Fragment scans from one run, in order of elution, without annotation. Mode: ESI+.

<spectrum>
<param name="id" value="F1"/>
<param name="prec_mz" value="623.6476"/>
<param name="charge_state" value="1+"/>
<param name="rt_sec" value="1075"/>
<masses>57.0707 59.0612 60.0816 69.0707 71.0863 81.0705 85.1017 95.0860 97.1015 324.3623 325.3646 623.6492</masses>
<heights>7 100 85 4 5 3 4 4 4 16 5 7</heights>
</spectrum>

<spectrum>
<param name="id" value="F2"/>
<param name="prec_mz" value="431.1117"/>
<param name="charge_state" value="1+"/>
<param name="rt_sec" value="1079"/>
<masses>92.0217 116.9682 134.9786 152.9889 195.0361 237.0827</masses>
<heights>4 90 6 3 100 75</heights>
</spectrum>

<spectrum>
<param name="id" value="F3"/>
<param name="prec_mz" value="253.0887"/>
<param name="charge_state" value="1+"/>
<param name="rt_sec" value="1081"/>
<masses>59.0612 108.9268 116.9681 126.9369 132.9630 150.9550 168.9838 195.0360 211.0309</masses>
<heights>100 41 46 7 10 3 32 45 4</heights>
</spectrum>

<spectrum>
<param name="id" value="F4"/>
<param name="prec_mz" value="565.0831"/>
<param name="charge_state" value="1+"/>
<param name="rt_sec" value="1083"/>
<masses>116.9681 118.9838 159.0150 184.8562 195.0360 268.9494 310.9960 329.0067 371.0539</masses>
<heights>62 4 4 3 100 7 6 10 66</heights>
</spectrum>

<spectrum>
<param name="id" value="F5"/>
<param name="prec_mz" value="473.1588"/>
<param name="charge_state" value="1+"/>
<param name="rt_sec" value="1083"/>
<masses>59.0611 92.0239 116.9681 134.9785 195.0360 237.0827 238.0873</masses>
<heights>4 6 100 9 100 86 4</heights>
</spectrum>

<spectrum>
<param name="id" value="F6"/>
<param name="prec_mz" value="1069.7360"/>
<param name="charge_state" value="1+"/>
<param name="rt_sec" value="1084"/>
<masses>80.9484 81.0702 95.0859 116.9683 184.0729 195.0359 217.0177 597.4814 619.4640 875.7087 876.7123</masses>
<heights>3 3 4 4 6 5 22 4 4 100 22</heights>
</spectrum>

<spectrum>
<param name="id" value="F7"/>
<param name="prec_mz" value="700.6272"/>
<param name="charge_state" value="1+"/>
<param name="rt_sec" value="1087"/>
<masses>55.0187 57.0707 71.0862 73.0291 89.0061 115.0214 143.0160 161.0264 413.3080 414.3103 431.3193 683.6002</masses>
<heights>48 3 4 9 49 31 100 8 48 5 3 12</heights>
</spectrum>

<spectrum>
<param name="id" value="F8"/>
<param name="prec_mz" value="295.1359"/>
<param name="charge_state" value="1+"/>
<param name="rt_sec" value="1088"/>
<masses>59.0611 67.0549 71.0861 95.0862 116.9682 195.0361 237.0832 277.2169</masses>
<heights>10 4 3 4 97 100 70 6</heights>
</spectrum>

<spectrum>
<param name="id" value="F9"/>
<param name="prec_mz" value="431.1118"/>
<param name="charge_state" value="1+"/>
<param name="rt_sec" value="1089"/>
<masses>116.9681 134.9785 152.9889 195.0359 237.0826</masses>
<heights>98 7 4 100 79</heights>
</spectrum>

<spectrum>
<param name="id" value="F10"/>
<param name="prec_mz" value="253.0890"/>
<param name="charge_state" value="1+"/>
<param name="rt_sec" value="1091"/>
<masses>59.0612 108.9268 116.9682 126.9371 132.9631 150.9556 168.9839 195.0360 211.0308</masses>
<heights>100 54 47 10 12 4 42 40 6</heights>
</spectrum>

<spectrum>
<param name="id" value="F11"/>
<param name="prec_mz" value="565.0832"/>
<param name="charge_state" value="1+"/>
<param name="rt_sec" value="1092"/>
<masses>116.9682 118.9838 184.8564 195.0360 268.9495 310.9969 329.0070 371.0540 372.0562</masses>
<heights>58 4 3 100 8 6 9 65 4</heights>
</spectrum>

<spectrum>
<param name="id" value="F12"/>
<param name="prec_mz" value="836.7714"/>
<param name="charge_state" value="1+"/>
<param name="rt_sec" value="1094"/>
<masses>59.0612 60.0816 81.0703 92.0214 95.0859 116.9682 184.0731 195.0358</masses>
<heights>71 100 3 5 3 10 5 16</heights>
</spectrum>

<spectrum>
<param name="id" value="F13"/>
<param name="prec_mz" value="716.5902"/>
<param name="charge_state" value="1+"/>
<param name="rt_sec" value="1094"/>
<masses>57.0706 58.0629 58.0659 71.0861 81.0705 95.0861 109.1013 116.9681 147.1166 195.0360 254.2841 369.3506 522.5609 523.5627</masses>
<heights>4 4 6 3 4 4 3 62 4 99 4 8 100 16</heights>
</spectrum>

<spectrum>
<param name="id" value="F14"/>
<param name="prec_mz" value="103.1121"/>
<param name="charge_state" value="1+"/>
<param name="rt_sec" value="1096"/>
<masses>53.0031 58.0658 59.0499 60.0453 60.0533 61.0293 74.0970</masses>
<heights>22 4 10 18 6 100 22</heights>
</spectrum>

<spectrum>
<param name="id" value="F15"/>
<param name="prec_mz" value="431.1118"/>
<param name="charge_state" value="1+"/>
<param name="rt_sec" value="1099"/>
<masses>92.0240 116.9682 134.9784 195.0361 237.0828</masses>
<heights>3 92 7 100 74</heights>
</spectrum>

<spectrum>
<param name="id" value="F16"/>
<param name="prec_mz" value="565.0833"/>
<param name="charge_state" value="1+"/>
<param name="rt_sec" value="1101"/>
<masses>116.9682 118.9836 159.0148 184.8556 195.0360 268.9498 310.9957 329.0070 353.0434 371.0540 372.0574</masses>
<heights>57 4 3 4 100 7 7 10 4 71 3</heights>
</spectrum>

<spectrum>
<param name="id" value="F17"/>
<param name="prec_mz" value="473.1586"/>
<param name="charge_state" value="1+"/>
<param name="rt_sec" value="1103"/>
<masses>92.0224 116.9682 134.9786 152.9891 195.0360 196.0394 237.0826 238.0868</masses>
<heights>4 90 8 4 100 3 78 4</heights>
</spectrum>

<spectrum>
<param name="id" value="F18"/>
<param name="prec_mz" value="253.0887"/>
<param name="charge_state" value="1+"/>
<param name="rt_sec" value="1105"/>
<masses>59.0612 108.9268 116.9682 126.9371 132.9629 150.9727 168.9839 195.0361 211.0304</masses>
<heights>100 65 46 10 13 4 44 49 6</heights>
</spectrum>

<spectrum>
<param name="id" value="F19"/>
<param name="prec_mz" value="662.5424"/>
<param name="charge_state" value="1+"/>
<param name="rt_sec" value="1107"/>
<masses>57.0707 116.9682 147.1168 195.0360 296.3303 324.3618 327.0786 369.3515 383.1394 439.2060 468.5141 495.2643 551.3290 607.3895</masses>
<heights>5 62 3 100 4 4 5 13 5 7 9 11 4 4</heights>
</spectrum>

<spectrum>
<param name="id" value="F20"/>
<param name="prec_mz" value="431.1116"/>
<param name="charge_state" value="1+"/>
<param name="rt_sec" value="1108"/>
<masses>116.9682 134.9788 152.9887 195.0360 237.0827</masses>
<heights>92 6 4 100 76</heights>
</spectrum>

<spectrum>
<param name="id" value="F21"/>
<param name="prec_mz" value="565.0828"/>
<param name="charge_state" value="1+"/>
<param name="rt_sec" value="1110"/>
<masses>116.9681 118.9840 134.9785 159.0150 184.8555 195.0360 268.9493 310.9966 329.0069 371.0539 372.0568</masses>
<heights>59 4 3 4 4 100 7 7 9 77 3</heights>
</spectrum>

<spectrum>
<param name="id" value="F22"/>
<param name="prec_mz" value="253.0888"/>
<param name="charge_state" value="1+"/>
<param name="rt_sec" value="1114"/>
<masses>59.0612 108.9269 116.9682 126.9375 132.9631 150.9734 168.9839 195.0362 211.0302</masses>
<heights>100 40 44 6 9 3 29 45 4</heights>
</spectrum>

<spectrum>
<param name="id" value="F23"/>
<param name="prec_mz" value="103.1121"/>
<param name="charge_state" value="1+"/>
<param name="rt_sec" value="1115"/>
<masses>53.0031 58.0659 59.0499 60.0452 60.0533 60.0815 61.0292 74.0971 92.0237</masses>
<heights>29 9 16 25 13 8 100 24 13</heights>
</spectrum>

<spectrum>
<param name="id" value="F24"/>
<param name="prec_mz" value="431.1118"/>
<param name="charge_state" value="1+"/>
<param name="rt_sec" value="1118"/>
<masses>92.0215 116.9682 134.9784 152.9887 195.0360 237.0827</masses>
<heights>3 88 7 4 100 82</heights>
</spectrum>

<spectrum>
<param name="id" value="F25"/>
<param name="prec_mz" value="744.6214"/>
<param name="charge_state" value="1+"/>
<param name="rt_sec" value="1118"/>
<masses>57.0707 58.0659 116.9682 134.9786 195.0361 282.3152 296.3320 550.5920 551.5950</masses>
<heights>4 5 71 3 90 5 4 100 14</heights>
</spectrum>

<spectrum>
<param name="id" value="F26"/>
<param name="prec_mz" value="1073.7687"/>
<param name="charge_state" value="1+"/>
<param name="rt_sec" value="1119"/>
<masses>80.9483 95.0860 217.0176 597.4832 601.5215 879.7396 880.7433</masses>
<heights>4 3 32 3 4 100 23</heights>
</spectrum>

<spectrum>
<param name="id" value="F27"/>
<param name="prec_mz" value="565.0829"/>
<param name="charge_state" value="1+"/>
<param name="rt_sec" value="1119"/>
<masses>116.9681 118.9836 159.0147 184.8558 195.0359 268.9492 310.9966 329.0067 371.0537</masses>
<heights>59 4 3 3 100 7 6 9 60</heights>
</spectrum>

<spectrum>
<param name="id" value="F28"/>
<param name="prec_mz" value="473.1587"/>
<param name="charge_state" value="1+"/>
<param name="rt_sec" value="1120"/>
<masses>116.9682 134.9784 152.9888 195.0360 196.0395 237.0827 238.0863</masses>
<heights>91 8 4 100 4 88 3</heights>
</spectrum>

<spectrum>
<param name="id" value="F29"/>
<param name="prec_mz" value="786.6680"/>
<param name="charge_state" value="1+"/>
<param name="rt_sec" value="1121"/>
<masses>86.0970 116.9682 124.9998 184.0732 185.0767 195.0361 237.0827</masses>
<heights>16 56 8 100 3 81 60</heights>
</spectrum>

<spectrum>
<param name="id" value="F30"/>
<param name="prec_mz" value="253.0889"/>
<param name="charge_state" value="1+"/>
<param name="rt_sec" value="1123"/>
<masses>59.0612 92.0206 108.9268 116.9682 126.9372 132.9630 150.9560 150.9731 168.9839 193.0036 195.0360 211.0306</masses>
<heights>100 3 77 48 13 17 4 4 62 3 44 9</heights>
</spectrum>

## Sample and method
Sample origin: Homo sapiens
MS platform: Q-Exactive MS
Study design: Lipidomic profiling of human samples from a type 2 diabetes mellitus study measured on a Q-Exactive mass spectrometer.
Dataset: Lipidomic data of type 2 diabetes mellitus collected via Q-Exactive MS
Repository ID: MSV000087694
